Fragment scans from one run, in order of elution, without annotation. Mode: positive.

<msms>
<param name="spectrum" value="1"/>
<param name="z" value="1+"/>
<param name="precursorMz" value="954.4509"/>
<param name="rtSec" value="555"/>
<mass>954.4562 918.4749 185.0775 184.0738 125.0002 91.9307 86.0971</mass>
<rel_int>179 69 37 999 146 114 323</rel_int>
</msms>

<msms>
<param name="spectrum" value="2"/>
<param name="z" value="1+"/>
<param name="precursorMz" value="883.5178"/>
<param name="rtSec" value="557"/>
<mass>883.5112 679.5242 675.4407 184.0738 125.0000 117.0139 91.9317 86.0973</mass>
<rel_int>165 34 34 999 113 31 43 228</rel_int>
</msms>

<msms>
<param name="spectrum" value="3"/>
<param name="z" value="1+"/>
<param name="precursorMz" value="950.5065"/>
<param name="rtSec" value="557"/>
<mass>950.5078 198.0898 185.0779 184.0737 125.0003 86.0972</mass>
<rel_int>166 43 37 999 137 259</rel_int>
</msms>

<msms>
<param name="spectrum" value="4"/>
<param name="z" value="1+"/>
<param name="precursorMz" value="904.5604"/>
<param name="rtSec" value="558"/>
<mass>904.5648 184.0737 125.0003 86.0972</mass>
<rel_int>143 999 95 192</rel_int>
</msms>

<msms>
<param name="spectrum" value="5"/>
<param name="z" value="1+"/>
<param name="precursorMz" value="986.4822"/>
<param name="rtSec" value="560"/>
<mass>185.0770 184.0737 125.0002 86.0972</mass>
<rel_int>58 999 120 252</rel_int>
</msms>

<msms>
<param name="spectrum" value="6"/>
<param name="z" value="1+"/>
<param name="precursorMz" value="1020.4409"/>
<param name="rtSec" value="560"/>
<mass>1020.4426 259.1698 198.0889 185.0766 184.0739 125.0003 104.1073 91.9297 86.0971</mass>
<rel_int>346 138 44 43 999 149 34 90 286</rel_int>
</msms>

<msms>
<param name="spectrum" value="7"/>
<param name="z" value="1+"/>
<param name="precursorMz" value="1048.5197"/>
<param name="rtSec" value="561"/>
<mass>1048.5184 185.0770 184.0738 125.0001 86.0972</mass>
<rel_int>276 64 999 138 228</rel_int>
</msms>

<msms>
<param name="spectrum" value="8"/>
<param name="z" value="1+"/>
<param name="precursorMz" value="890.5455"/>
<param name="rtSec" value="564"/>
<mass>890.5463 184.0738 125.0003 86.0972</mass>
<rel_int>101 999 119 200</rel_int>
</msms>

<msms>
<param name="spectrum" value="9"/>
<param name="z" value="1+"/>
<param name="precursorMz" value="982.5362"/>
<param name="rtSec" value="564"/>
<mass>982.5467 946.5458 185.0769 184.0737 125.0003 91.9317 86.0972</mass>
<rel_int>98 40 41 999 112 47 241</rel_int>
</msms>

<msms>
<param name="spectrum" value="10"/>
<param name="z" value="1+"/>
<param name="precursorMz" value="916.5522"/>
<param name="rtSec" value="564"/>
<mass>469.3309 185.0777 184.0738 125.0006 86.0973</mass>
<rel_int>208 58 999 78 209</rel_int>
</msms>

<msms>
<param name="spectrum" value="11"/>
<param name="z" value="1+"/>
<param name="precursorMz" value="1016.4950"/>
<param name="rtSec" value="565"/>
<mass>1016.4907 198.0894 185.0781 184.0736 125.0003 104.1074 86.0974</mass>
<rel_int>217 51 32 999 139 34 250</rel_int>
</msms>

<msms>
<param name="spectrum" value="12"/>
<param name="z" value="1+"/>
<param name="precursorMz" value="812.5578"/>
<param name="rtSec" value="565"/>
<mass>812.5572 184.0737 125.0002 86.0972</mass>
<rel_int>104 999 96 170</rel_int>
</msms>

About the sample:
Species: Homo sapiens
Mass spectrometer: Q-Exactive
Preparation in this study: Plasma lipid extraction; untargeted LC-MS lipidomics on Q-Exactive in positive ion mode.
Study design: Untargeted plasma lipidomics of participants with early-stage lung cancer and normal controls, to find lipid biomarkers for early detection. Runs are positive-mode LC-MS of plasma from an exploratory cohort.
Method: positive mode LC-MS, Q-Exactive
Material: plasma
Clinical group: normal control
Study: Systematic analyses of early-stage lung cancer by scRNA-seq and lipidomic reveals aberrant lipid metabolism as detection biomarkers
